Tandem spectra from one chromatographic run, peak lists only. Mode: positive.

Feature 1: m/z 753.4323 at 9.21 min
94.064: 22
238.131: 16
333.070: 14
487.179: 23
496.260: 16
631.316: 15
653.336: 22
685.435: 86
686.428: 71
687.437: 31
693.347: 41
694.357: 23
695.346: 45
696.350: 20
709.376: 100
710.378: 75
711.380: 74
712.377: 51

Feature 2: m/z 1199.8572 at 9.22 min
312.994: 7
324.173: 7
388.134: 6
403.125: 6
403.941: 6
429.366: 6
439.871: 7
446.962: 8
496.293: 6
535.525: 6
537.394: 100
538.394: 35
539.394: 12
540.390: 6
685.428: 38
686.434: 21
687.447: 7
742.727: 6

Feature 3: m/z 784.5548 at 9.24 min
93.054: 5
107.072: 10
108.075: 4
120.064: 4
122.098: 100
123.095: 12
124.088: 8
127.076: 4
384.141: 4
439.205: 5
453.521: 4
495.263: 7
496.265: 7
607.396: 7
613.393: 5
685.437: 13
686.440: 6
687.461: 5

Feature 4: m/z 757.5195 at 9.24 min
49.032: 44
81.987: 65
94.064: 48
95.071: 48
163.078: 57
200.114: 52
259.166: 55
336.059: 52
570.374: 46
577.378: 56
600.952: 47
647.449: 84
686.433: 100
687.449: 81
692.925: 55
693.392: 47
701.481: 73
755.491: 55

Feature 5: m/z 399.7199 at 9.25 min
123.123: 62
145.097: 57
147.118: 85
194.004: 62
201.095: 64
211.975: 57
222.020: 100
248.081: 73
250.988: 65
278.073: 63
291.077: 78
314.017: 51
317.137: 64
322.971: 49
342.014: 59
345.198: 52
352.695: 48
353.180: 53

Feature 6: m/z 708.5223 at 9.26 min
307.104: 17
327.072: 34
383.140: 36
408.115: 13
415.896: 16
429.435: 15
439.199: 98
495.267: 100
496.280: 29
497.237: 14
551.328: 37
552.340: 50
553.342: 15
607.387: 43
608.149: 16
608.385: 17
647.425: 16
665.460: 13

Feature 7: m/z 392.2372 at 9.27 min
63.078: 17
119.093: 19
137.007: 16
147.118: 100
149.128: 16
212.964: 15
220.009: 15
223.819: 15
235.298: 17
239.197: 14
247.875: 22
261.075: 15
269.026: 23
290.016: 15
305.044: 20
311.074: 14
361.119: 17
361.262: 14

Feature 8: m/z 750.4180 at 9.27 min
186.928: 35
295.212: 32
394.864: 26
462.161: 34
492.955: 37
531.208: 28
538.093: 28
564.745: 28
685.424: 35
686.427: 43
693.329: 30
693.453: 29
696.362: 29
707.644: 28
709.373: 100
710.378: 40
711.383: 46
747.409: 62

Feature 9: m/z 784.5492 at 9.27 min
122.097: 100
123.091: 21
124.091: 20
147.115: 15
202.123: 17
370.287: 21
496.275: 17
534.732: 14
541.353: 18
552.327: 14
577.214: 21
607.241: 15
608.895: 23
705.993: 16
708.979: 14
747.405: 41
748.411: 15
765.410: 30

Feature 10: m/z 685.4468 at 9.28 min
94.984: 69
119.088: 71
120.083: 72
173.049: 79
285.186: 65
342.905: 73
352.386: 68
360.775: 67
362.842: 73
440.217: 100
445.259: 63
466.673: 63
475.177: 67
477.749: 67
518.773: 63
521.292: 63
552.350: 80
623.673: 80

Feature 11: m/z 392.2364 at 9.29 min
102.923: 22
117.070: 20
132.094: 42
132.891: 19
147.116: 100
149.992: 20
159.114: 23
189.931: 23
220.047: 20
251.014: 73
269.022: 30
276.826: 19
287.036: 55
293.061: 32
297.065: 22
309.889: 20
311.071: 27
329.072: 22

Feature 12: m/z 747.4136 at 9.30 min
214.914: 38
250.927: 52
308.094: 39
321.098: 38
438.824: 39
446.179: 50
475.199: 50
489.206: 42
492.840: 49
568.292: 40
609.190: 38
622.083: 44
656.343: 52
685.441: 100
685.448: 40
709.375: 49
710.380: 61
722.862: 38

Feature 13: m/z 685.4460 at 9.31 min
121.088: 58
158.926: 57
163.073: 67
182.896: 57
194.106: 84
214.911: 100
214.918: 88
218.910: 73
218.986: 57
295.188: 62
347.178: 65
362.891: 57
523.212: 69
535.654: 63
547.548: 60
567.271: 59
664.209: 67
682.394: 65

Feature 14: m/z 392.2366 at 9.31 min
57.892: 18
91.053: 20
133.098: 17
147.117: 100
148.117: 21
149.023: 18
165.087: 18
170.919: 19
209.078: 18
251.011: 25
265.721: 20
269.025: 61
270.026: 18
294.068: 20
297.319: 19
305.052: 60
308.850: 19
381.077: 27

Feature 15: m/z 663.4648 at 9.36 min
133.103: 11
160.988: 12
214.924: 12
232.923: 14
251.044: 11
275.986: 11
327.087: 15
383.139: 30
384.148: 16
436.763: 12
439.206: 25
440.212: 26
495.263: 100
496.275: 14
497.772: 12
551.332: 21
592.230: 12
608.398: 13

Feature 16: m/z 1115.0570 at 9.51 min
160.998: 18
166.155: 12
192.021: 12
193.090: 12
194.035: 100
195.038: 25
196.034: 58
204.028: 16
246.777: 19
347.101: 13
629.927: 12
720.537: 12
832.593: 15
833.334: 18
865.467: 15
917.542: 13
931.947: 12
999.545: 19

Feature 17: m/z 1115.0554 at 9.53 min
175.983: 11
176.015: 10
191.159: 11
192.023: 17
194.033: 100
194.079: 10
195.031: 7
196.034: 32
206.027: 8
332.370: 7
452.123: 9
528.442: 8
577.535: 10
578.272: 7
722.552: 7
802.817: 7
812.966: 8
937.844: 9

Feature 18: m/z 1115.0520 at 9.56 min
65.947: 12
163.070: 10
177.028: 11
194.035: 100
195.039: 11
196.033: 62
197.037: 9
197.079: 9
593.436: 14
856.253: 11
867.470: 10
922.003: 10
922.958: 9
976.436: 9
1001.396: 9
1047.340: 9
1053.881: 11
1058.824: 8

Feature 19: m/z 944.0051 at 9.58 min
319.934: 35
516.758: 27
579.172: 40
734.991: 35
743.785: 22
760.318: 24
776.271: 24
777.448: 25
789.989: 30
796.576: 21
797.548: 29
809.928: 23
812.728: 20
826.574: 22
838.807: 29
850.387: 31
902.025: 32
943.994: 100

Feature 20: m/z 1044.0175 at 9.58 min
107.967: 35
122.996: 100
124.996: 30
129.045: 30
141.016: 38
464.758: 30
604.709: 25
751.491: 36
772.561: 11
772.716: 22
863.513: 15
902.186: 32
943.943: 20
943.998: 26
953.470: 11
995.906: 26
1006.120: 39
1033.474: 25

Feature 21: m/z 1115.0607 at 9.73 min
145.011: 12
182.840: 10
192.027: 11
194.036: 100
195.035: 17
196.033: 54
197.032: 13
644.764: 8
758.496: 11
842.979: 10
894.621: 13
915.584: 14
927.129: 11
946.537: 9
948.093: 12
984.932: 10
1014.989: 14
1050.118: 14

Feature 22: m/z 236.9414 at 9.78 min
108.964: 47
127.966: 54
132.903: 39
140.911: 39
146.995: 56
165.867: 55
168.924: 35
177.905: 47
183.915: 100
185.936: 35
186.937: 41
194.970: 43
201.931: 45
203.938: 42
204.915: 35
204.954: 42
219.888: 40
219.941: 36

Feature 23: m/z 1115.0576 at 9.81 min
87.088: 19
151.001: 25
159.036: 26
171.988: 25
172.944: 26
174.009: 17
176.991: 18
183.055: 20
194.035: 100
196.033: 44
204.260: 18
658.763: 25
685.453: 18
725.728: 25
743.893: 22
827.953: 20
828.830: 35
1032.214: 23

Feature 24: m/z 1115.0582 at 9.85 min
52.026: 22
108.937: 19
129.144: 14
155.058: 21
162.004: 15
162.991: 11
194.034: 100
195.031: 16
196.031: 43
196.055: 17
248.933: 14
507.269: 14
576.436: 12
831.629: 10
888.477: 16
915.723: 10
923.146: 16
962.364: 18

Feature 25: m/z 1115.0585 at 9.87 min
158.961: 15
178.027: 15
194.035: 100
195.038: 34
196.034: 30
196.064: 14
197.076: 12
202.019: 14
223.989: 17
265.224: 12
414.335: 18
487.329: 20
615.746: 19
636.824: 18
753.440: 13
884.364: 13
915.415: 13
922.008: 14

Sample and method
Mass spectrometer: maXis
Run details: extract: methanol; run type: standard; dose: 10 µM
Study: NIH Pharmacologically Active Library
Accession: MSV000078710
